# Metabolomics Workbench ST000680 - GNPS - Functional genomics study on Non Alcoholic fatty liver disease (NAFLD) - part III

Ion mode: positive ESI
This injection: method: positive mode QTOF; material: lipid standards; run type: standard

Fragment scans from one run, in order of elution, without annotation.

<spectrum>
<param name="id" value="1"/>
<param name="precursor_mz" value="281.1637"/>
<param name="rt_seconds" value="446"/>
<mass>93.0365 122.0354 123.0383 149.0235 150.0270 151.0284 205.0909 206.0832 207.0930 281.1633</mass>
<height>4.2 5.2 2.6 59.1 73.9 100.0 6.7 5.9 16.5 31.5</height>
</spectrum>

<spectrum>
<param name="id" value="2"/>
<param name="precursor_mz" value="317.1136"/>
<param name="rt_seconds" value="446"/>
<mass>128.9502 209.9205 256.9533 256.9736 282.2468 298.9013 317.1136</mass>
<height>6.8 6.5 4.8 26.2 7.5 7.7 100.0</height>
</spectrum>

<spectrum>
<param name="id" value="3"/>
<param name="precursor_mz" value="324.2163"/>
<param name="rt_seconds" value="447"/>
<mass>86.1039 149.0251 149.0358 205.0845 279.1510 279.1620 279.1691 324.2134</mass>
<height>3.4 42.1 6.7 43.9 21.5 5.9 23.1 100.0</height>
</spectrum>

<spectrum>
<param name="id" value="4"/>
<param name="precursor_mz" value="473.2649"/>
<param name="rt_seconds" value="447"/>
<mass>59.0630 88.1114 301.1358 413.2641 413.2937 473.2685</mass>
<height>10.3 1.9 2.1 11.1 5.0 100.0</height>
</spectrum>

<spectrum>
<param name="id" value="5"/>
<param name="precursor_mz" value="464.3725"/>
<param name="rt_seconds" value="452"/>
<mass>74.0979 102.1286 149.0232 382.3949 382.4034 382.4125 417.3272 447.1150 447.4314 464.3718</mass>
<height>30.7 1.5 2.7 2.9 9.3 11.0 1.5 4.6 1.5 100.0</height>
</spectrum>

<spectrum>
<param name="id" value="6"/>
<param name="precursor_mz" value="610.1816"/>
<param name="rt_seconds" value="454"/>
<mass>221.0841 266.9973 281.0485 339.0323 355.0711 400.9647 400.9788 610.1866</mass>
<height>6.6 12.4 8.3 1.7 41.0 0.9 1.8 100.0</height>
</spectrum>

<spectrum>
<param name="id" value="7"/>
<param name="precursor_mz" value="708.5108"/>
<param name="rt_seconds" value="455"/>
<mass>439.2017 495.2617 551.3248 607.3869 663.4490 708.5085</mass>
<height>2.9 12.8 17.9 30.1 56.4 100.0</height>
</spectrum>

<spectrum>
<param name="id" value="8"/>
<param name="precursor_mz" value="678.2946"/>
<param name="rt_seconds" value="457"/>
<mass>133.0826 291.2280 580.5065 580.5225 580.5441 607.3773 663.4544</mass>
<height>3.7 2.8 3.9 11.7 100.0 29.9 4.2</height>
</spectrum>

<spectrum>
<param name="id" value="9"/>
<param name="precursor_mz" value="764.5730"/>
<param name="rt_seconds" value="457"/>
<mass>101.1089 102.1279 495.2648 551.3259 579.5339 607.3890 663.4517 764.5704</mass>
<height>0.5 17.4 0.7 1.3 14.3 2.2 10.7 100.0</height>
</spectrum>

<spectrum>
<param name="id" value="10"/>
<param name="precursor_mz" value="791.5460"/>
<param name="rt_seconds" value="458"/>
<mass>87.0568 129.1019 184.0737 185.0794 685.4281 685.4507 791.5513</mass>
<height>9.4 39.8 49.5 6.9 3.0 4.7 100.0</height>
</spectrum>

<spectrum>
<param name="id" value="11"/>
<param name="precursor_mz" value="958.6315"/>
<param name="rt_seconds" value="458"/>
<mass>551.3173 607.3868 663.4529 680.4764 958.6274</mass>
<height>2.5 11.2 100.0 38.7 12.7</height>
</spectrum>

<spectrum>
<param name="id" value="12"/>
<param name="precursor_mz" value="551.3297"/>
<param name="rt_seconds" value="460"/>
<mass>327.0753 383.1410 439.2083 495.2661 549.5670 551.3303</mass>
<height>5.5 11.6 19.8 53.3 1.2 100.0</height>
</spectrum>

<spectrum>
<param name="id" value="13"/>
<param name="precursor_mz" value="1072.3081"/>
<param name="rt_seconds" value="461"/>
<mass>281.0505 341.0175 355.0696 371.1008 429.0883 445.1194 503.1083 519.1384 1037.2627 1072.3079</mass>
<height>4.1 4.2 14.9 13.4 10.1 9.8 4.6 2.1 13.2 100.0</height>
</spectrum>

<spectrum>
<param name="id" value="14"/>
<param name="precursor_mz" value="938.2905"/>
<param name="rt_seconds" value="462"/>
<mass>237.0783 281.0525 341.0183 355.0708 371.1017 429.0864 445.1230 503.1192 889.2360 938.2838</mass>
<height>4.0 3.7 5.4 16.2 12.2 15.1 9.5 3.1 11.7 100.0</height>
</spectrum>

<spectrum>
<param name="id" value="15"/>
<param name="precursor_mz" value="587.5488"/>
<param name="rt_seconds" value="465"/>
<mass>59.0605 300.2595 313.2755 314.2733 551.4838 552.4991 552.5214 552.5556 585.6725 587.5452</mass>
<height>0.5 0.7 1.1 3.2 0.7 10.2 5.2 1.2 0.7 100.0</height>
</spectrum>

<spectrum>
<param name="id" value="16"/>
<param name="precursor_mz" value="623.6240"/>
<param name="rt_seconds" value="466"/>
<mass>59.0615 545.2724 565.5687 606.5025 623.6195</mass>
<height>4.0 0.5 4.1 3.2 100.0</height>
</spectrum>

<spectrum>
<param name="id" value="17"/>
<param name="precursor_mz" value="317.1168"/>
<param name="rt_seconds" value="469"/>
<mass>128.9561 135.1112 256.9543 256.9700 256.9846 257.9664 282.2494 282.2570 317.1179</mass>
<height>1.8 2.8 6.0 15.0 3.9 6.5 7.2 8.8 100.0</height>
</spectrum>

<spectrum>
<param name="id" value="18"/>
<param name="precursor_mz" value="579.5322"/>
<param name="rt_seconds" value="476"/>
<mass>301.1401 579.5330</mass>
<height>100.0 59.6</height>
</spectrum>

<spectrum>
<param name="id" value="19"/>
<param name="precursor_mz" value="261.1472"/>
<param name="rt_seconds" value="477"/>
<mass>98.9787 99.9794 158.9963 160.0025</mass>
<height>100.0 42.5 16.5 8.3</height>
</spectrum>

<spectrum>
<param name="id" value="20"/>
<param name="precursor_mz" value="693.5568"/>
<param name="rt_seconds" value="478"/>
<mass>301.1498 302.1339 303.1362 413.2563 413.2721 414.2615 414.2823 415.2673 579.5314 693.5554</mass>
<height>6.2 9.0 8.5 8.6 8.6 16.9 12.5 31.2 32.0 100.0</height>
</spectrum>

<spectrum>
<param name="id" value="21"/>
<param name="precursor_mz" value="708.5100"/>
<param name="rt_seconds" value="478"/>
<mass>383.1325 439.1971 495.2659 495.2963 551.3087 551.3362 607.3826 648.3132 663.4531 708.5063</mass>
<height>1.4 4.0 10.2 1.6 6.3 12.1 17.4 1.8 45.1 100.0</height>
</spectrum>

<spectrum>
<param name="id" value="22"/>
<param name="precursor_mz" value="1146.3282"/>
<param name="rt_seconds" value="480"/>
<mass>281.0506 341.0175 355.0697 371.1010 429.0885 445.1196 503.1068 519.1381 1111.2897 1146.3259</mass>
<height>4.4 4.8 16.0 14.9 13.7 11.3 5.0 2.4 15.4 100.0</height>
</spectrum>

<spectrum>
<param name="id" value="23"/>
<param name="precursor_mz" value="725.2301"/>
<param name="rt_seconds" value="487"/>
<mass>59.0654 335.1204 413.2712 496.2502 608.3973 664.4464 664.4860 665.4510 665.4790 665.5072</mass>
<height>24.9 27.6 21.9 19.2 26.6 100.0 27.8 72.3 89.0 33.4</height>
</spectrum>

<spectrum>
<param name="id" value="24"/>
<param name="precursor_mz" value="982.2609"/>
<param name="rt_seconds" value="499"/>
<mass>267.0013 281.0498 341.0177 355.0686 371.1000 429.0862 445.1182 503.1101 519.1392 982.2586</mass>
<height>1.4 3.7 4.1 10.6 13.3 6.7 9.6 1.5 2.1 100.0</height>
</spectrum>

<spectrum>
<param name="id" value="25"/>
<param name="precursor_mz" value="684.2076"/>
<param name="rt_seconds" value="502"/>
<mass>221.0835 341.0154 355.0676 355.0829 429.0843 429.1065 624.3005 666.4617 667.4596 684.2058</mass>
<height>4.9 11.9 6.6 2.5 20.3 2.6 2.6 3.8 10.9 100.0</height>
</spectrum>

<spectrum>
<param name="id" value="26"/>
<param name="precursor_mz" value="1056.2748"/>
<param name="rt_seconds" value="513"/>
<mass>266.9975 281.0500 341.0150 355.0688 371.0997 429.0872 445.1187 503.1116 519.1374 1056.2755</mass>
<height>1.4 3.0 3.7 11.3 14.9 6.9 10.5 1.5 2.0 100.0</height>
</spectrum>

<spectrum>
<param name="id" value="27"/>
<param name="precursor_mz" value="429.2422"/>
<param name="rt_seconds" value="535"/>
<mass>88.1146 295.2083 308.9750 324.9686 341.0284 357.8881 371.1558 383.3316 412.1798 429.2383</mass>
<height>2.8 3.0 3.8 5.6 3.6 3.3 2.5 13.7 2.2 100.0</height>
</spectrum>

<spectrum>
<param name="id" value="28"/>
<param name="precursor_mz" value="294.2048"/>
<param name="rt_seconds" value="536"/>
<mass>161.0942 175.1106 193.1234 203.0959 203.1083 221.1147 238.1430 259.1182 277.1826 277.2186</mass>
<height>98.3 17.3 13.0 26.1 42.4 100.0 23.3 18.4 57.0 16.3</height>
</spectrum>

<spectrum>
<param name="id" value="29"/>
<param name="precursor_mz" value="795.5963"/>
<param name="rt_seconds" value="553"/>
<mass>132.1377 133.1434 680.6195 697.5764 700.2870 734.5621 735.5804 736.5450 757.6229 795.5847</mass>
<height>17.2 3.6 21.3 3.4 2.4 2.1 10.4 2.1 4.8 100.0</height>
</spectrum>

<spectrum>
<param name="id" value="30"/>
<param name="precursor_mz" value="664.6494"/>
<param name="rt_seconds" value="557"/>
<mass>383.1495 439.1975 440.2060 495.2655 496.2689 551.3270 552.3342 607.3789 608.3972 664.6485</mass>
<height>0.9 1.5 2.2 3.1 7.9 1.5 7.3 0.9 10.4 100.0</height>
</spectrum>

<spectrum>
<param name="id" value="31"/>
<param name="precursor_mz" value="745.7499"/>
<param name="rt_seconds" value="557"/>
<mass>59.0591 88.1124 685.6478 745.7463</mass>
<height>0.9 33.5 21.8 100.0</height>
</spectrum>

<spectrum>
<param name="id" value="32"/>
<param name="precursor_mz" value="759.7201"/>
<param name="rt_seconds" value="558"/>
<mass>102.0953 337.2433 337.2589 360.3658 397.2968 640.6253 696.5825 696.6347 699.5928 700.5088</mass>
<height>16.0 24.2 14.5 15.0 21.0 100.0 34.7 13.9 20.9 20.9</height>
</spectrum>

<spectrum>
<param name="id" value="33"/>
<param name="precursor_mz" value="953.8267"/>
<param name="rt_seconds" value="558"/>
<mass>149.0250 205.0842 279.1610 640.6292 658.6395 675.6611 846.5296 846.5633 846.5859 953.8328</mass>
<height>4.6 10.2 19.6 100.0 8.2 30.2 11.9 7.1 6.1 19.9</height>
</spectrum>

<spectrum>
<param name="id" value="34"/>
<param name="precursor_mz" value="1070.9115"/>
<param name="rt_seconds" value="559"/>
<mass>413.2661 663.4586 679.6149 680.4665 680.6203 1070.9005</mass>
<height>81.1 11.4 4.4 2.5 100.0 97.0</height>
</spectrum>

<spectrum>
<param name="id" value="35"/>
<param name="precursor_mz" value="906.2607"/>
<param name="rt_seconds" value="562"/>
<mass>221.0836 281.0510 295.1032 341.0179 355.0695 415.0356 429.0889 503.1075 889.2331 906.2600</mass>
<height>2.9 3.4 1.1 4.2 10.7 1.0 15.6 1.5 1.4 100.0</height>
</spectrum>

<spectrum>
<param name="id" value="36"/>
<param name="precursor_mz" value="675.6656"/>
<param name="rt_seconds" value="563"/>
<mass>360.3497 640.6273 658.6370 675.6614</mass>
<height>14.8 100.0 2.8 15.6</height>
</spectrum>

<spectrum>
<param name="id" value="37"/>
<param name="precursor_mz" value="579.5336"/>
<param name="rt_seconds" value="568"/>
<mass>301.1410 579.5363</mass>
<height>100.0 17.8</height>
</spectrum>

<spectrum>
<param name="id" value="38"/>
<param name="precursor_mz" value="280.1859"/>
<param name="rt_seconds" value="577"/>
<mass>121.0279 122.0311 149.0226 150.0260 205.0855 206.0886</mass>
<height>4.2 3.5 98.5 100.0 7.4 20.9</height>
</spectrum>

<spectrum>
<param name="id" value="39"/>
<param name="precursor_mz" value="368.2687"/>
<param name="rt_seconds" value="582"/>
<mass>88.1119 89.1149 90.1186 308.0576 323.3160 333.2795 349.9792 351.2121 351.2848 368.2674</mass>
<height>100.0 54.9 6.5 3.6 13.6 6.6 3.8 7.7 4.8 67.9</height>
</spectrum>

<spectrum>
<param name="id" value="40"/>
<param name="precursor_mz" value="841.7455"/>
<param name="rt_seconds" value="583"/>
<mass>355.0676 356.0745 371.0959 429.0858 737.4547 764.5037 776.5336 781.4796 794.5505 841.7536</mass>
<height>27.8 14.8 17.0 17.0 20.4 29.8 18.2 13.5 19.1 100.0</height>
</spectrum>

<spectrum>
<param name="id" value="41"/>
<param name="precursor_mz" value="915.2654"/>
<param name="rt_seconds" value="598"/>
<mass>223.0625 266.9990 281.0509 297.0822 341.0179 355.0701 371.0996 429.0876 445.1182 915.2618</mass>
<height>6.5 8.8 17.9 9.1 19.0 58.9 57.3 26.5 25.1 100.0</height>
</spectrum>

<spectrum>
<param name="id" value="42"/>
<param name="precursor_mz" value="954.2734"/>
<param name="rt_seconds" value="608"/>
<mass>281.0530 341.0170 355.0688 356.0701 357.0653 371.1012 373.0939 429.0845 446.1201 954.2725</mass>
<height>9.6 9.6 24.7 6.7 7.5 22.9 7.5 11.4 8.6 100.0</height>
</spectrum>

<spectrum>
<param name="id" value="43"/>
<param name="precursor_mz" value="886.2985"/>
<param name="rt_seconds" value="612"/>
<mass>580.8253 581.8334 582.8359 612.8848 613.8901 614.8969 886.2934</mass>
<height>4.1 49.0 4.6 2.1 26.1 2.1 100.0</height>
</spectrum>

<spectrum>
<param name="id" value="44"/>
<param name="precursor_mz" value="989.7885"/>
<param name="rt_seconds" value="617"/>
<mass>341.0128 355.0660 371.1007 429.0869 430.0819 445.1139 822.4866 908.5326 924.5618 954.6063</mass>
<height>36.6 82.7 100.0 37.1 34.2 63.7 36.5 76.8 38.7 52.5</height>
</spectrum>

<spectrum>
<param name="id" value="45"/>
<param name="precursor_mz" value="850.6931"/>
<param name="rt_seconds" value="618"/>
<mass>295.0661 547.3445 550.4895 577.5110 785.6279 799.6259 815.6578 817.6312 833.6730 850.7000</mass>
<height>10.0 23.8 7.7 11.2 8.3 64.0 100.0 12.6 18.6 73.7</height>
</spectrum>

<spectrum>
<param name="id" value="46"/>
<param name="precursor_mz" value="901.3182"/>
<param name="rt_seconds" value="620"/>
<mass>595.8500 596.8572 597.8618 598.8696 611.8796 612.8835 613.8911 901.3179</mass>
<height>2.2 32.9 20.1 1.3 1.1 19.2 9.1 100.0</height>
</spectrum>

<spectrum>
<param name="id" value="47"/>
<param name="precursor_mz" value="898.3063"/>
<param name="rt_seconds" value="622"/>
<mass>592.8407 593.8384 594.8459 595.8564 596.8662 609.8655 611.8782 613.9037 881.7663 898.3015</mass>
<height>4.8 20.1 14.1 15.1 6.4 8.3 6.1 6.1 5.9 100.0</height>
</spectrum>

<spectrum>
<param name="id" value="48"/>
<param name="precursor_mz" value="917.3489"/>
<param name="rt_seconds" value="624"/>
<mass>610.8994 611.8787 612.8834 613.8894 614.8953 914.4158 917.3436</mass>
<height>3.6 23.6 88.5 67.5 17.0 4.0 100.0</height>
</spectrum>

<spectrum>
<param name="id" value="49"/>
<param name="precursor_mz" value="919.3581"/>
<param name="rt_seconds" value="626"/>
<mass>612.8857 613.8893 614.8934 615.9008 916.4126 919.3516</mass>
<height>9.2 53.8 70.1 13.8 3.1 100.0</height>
</spectrum>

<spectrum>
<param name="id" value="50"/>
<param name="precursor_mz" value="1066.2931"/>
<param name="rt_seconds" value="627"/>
<mass>355.0710 357.0760 371.0877 373.1075 921.2888 922.2925 922.3256 923.3082 924.3164 981.2599</mass>
<height>13.3 5.5 5.4 7.5 9.9 6.2 7.2 100.0 12.4 6.4</height>
</spectrum>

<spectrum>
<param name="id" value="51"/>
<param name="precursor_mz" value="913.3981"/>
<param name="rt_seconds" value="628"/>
<mass>607.8531 608.8594 609.8671 610.8739 611.8781 612.8830 613.8922 614.8936</mass>
<height>8.6 85.4 100.0 84.1 55.6 33.1 14.6 2.6</height>
</spectrum>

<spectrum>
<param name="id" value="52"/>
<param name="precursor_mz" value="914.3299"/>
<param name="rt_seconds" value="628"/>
<mass>608.8583 609.8646 610.8717 611.8778 612.8840 613.8901 614.8968 911.4094 914.3262</mass>
<height>3.3 30.4 33.4 25.2 14.7 6.3 0.8 0.7 100.0</height>
</spectrum>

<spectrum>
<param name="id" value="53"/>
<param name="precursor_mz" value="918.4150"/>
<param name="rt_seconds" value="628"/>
<mass>612.8854 613.8907 614.8977</mass>
<height>21.9 100.0 22.2</height>
</spectrum>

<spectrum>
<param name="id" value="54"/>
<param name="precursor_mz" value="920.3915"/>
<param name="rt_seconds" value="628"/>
<mass>612.8862 613.8907 614.8962 615.8987 616.9036 917.3895</mass>
<height>2.6 36.0 85.4 100.0 5.0 2.6</height>
</spectrum>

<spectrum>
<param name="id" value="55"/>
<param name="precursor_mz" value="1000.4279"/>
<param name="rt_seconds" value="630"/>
<mass>100.1110 102.1301 915.2336 918.2593 918.3726 919.5749 923.2916 939.2733 965.6894 1000.4337</mass>
<height>6.9 5.4 9.4 28.2 4.0 4.0 2.7 1.4 5.5 100.0</height>
</spectrum>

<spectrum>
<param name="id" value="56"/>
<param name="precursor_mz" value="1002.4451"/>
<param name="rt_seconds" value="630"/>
<mass>102.1232 102.1309 103.0875 917.2438 917.2880 917.4938 920.2866 921.6026 1002.4301</mass>
<height>2.1 2.9 1.2 4.4 12.6 3.5 54.5 1.8 100.0</height>
</spectrum>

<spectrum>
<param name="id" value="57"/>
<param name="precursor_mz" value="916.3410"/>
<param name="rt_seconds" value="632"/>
<mass>610.8725 611.8784 612.8849 613.8904 614.8940 916.3398</mass>
<height>3.3 38.3 34.3 13.4 1.4 100.0</height>
</spectrum>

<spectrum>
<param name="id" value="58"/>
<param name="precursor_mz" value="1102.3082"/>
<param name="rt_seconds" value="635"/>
<mass>341.0187 355.0696 356.0713 371.1006 373.0928 429.0844 445.1100 446.1190 1085.7103 1102.3145</mass>
<height>7.8 18.5 11.5 21.8 7.0 6.2 7.9 8.9 9.8 100.0</height>
</spectrum>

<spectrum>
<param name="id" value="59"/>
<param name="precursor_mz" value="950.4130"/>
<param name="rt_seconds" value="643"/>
<mass>612.8893 613.8906 614.8934 644.9345 644.9604 645.9459 646.9480 950.4037</mass>
<height>1.6 15.9 1.6 2.1 1.1 33.1 3.2 100.0</height>
</spectrum>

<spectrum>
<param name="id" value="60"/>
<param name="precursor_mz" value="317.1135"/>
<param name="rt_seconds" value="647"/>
<mass>80.9484 88.1119 88.1177 98.9768 256.9615 282.2495 282.2661 299.1653 300.2612 317.1129</mass>
<height>2.4 2.1 0.6 1.3 10.8 4.5 2.3 2.3 3.5 100.0</height>
</spectrum>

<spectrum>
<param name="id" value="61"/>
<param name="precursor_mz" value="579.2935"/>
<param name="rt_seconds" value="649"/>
<mass>301.1405 579.2924</mass>
<height>100.0 20.1</height>
</spectrum>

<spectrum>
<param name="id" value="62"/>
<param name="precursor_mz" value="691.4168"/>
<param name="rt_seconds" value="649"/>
<mass>301.1413 413.2629 691.4199</mass>
<height>27.2 100.0 34.7</height>
</spectrum>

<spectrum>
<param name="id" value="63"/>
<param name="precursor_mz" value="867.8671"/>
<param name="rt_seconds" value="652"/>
<mass>253.2518 254.2558 578.6887 579.5324 580.5364 582.1188 865.0474</mass>
<height>4.0 2.0 3.0 73.2 100.0 4.4 3.8</height>
</spectrum>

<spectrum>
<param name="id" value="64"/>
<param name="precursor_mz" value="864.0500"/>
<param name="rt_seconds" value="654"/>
<mass>221.0483 579.5190 579.5350 579.5575 786.7161 803.9712 846.7382</mass>
<height>19.8 28.0 72.0 100.0 18.6 18.8 58.0</height>
</spectrum>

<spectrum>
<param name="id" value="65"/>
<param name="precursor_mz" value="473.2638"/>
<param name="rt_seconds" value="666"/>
<mass>59.0612 59.0669 88.1157 194.9975 196.9782 368.9045 411.0188 413.2607 473.2629</mass>
<height>12.3 2.8 1.0 5.2 6.2 19.2 2.2 26.3 100.0</height>
</spectrum>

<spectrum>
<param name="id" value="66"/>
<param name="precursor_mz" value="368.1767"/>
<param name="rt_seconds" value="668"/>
<mass>88.1124 89.1155 90.1215 199.9651</mass>
<height>100.0 50.1 19.0 4.6</height>
</spectrum>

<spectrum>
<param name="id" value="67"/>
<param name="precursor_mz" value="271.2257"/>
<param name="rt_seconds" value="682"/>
<mass>69.0703 88.1169 127.9554 169.9652 210.9905 211.0021 217.2067 226.9876 253.2185 254.1541</mass>
<height>6.4 14.4 29.0 93.7 33.5 11.2 11.3 19.3 100.0 8.2</height>
</spectrum>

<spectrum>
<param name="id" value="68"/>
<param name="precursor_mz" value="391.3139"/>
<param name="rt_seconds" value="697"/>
<mass>71.0867 113.1323 149.0228 167.0332 261.1481 279.1588</mass>
<height>2.9 2.9 100.0 15.2 3.0 10.0</height>
</spectrum>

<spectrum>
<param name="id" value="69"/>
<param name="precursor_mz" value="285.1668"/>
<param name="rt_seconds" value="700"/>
<mass>155.0319 164.9986 173.0405 181.0108 226.9967 229.1029 243.1340 267.1911 268.1748 285.1669</mass>
<height>17.3 6.9 6.4 14.2 32.3 14.4 8.5 5.6 4.0 100.0</height>
</spectrum>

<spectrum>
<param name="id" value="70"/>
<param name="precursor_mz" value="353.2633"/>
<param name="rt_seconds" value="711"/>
<mass>74.0976 75.1009 149.0229 232.9153 232.9829 248.9770 293.0981 335.2127 336.2261 353.2636</mass>
<height>26.5 8.4 2.6 2.7 2.0 15.1 2.8 2.7 2.7 100.0</height>
</spectrum>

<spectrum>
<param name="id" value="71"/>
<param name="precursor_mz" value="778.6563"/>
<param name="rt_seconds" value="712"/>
<mass>221.0459 473.3280 489.3203 579.5339 713.5666 725.6054 743.6218 761.6130 761.6407 778.6617</mass>
<height>11.2 27.3 4.5 8.6 5.7 8.2 94.7 10.5 7.3 100.0</height>
</spectrum>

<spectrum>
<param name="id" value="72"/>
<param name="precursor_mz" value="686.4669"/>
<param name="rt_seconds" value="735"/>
<mass>149.0227 167.0323 205.0841 261.1481 279.1590 296.1806 391.2831 408.3100 669.5020</mass>
<height>26.9 5.7 7.7 3.1 36.5 2.3 100.0 5.0 2.8</height>
</spectrum>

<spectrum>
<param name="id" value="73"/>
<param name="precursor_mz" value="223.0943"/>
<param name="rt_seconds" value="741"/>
<mass>102.9702 121.0289 121.9582 139.9648 149.0226 163.9707 164.9525 177.0542 181.9797 223.0974</mass>
<height>7.4 5.8 15.0 9.2 100.0 20.6 14.5 33.8 39.0 19.1</height>
</spectrum>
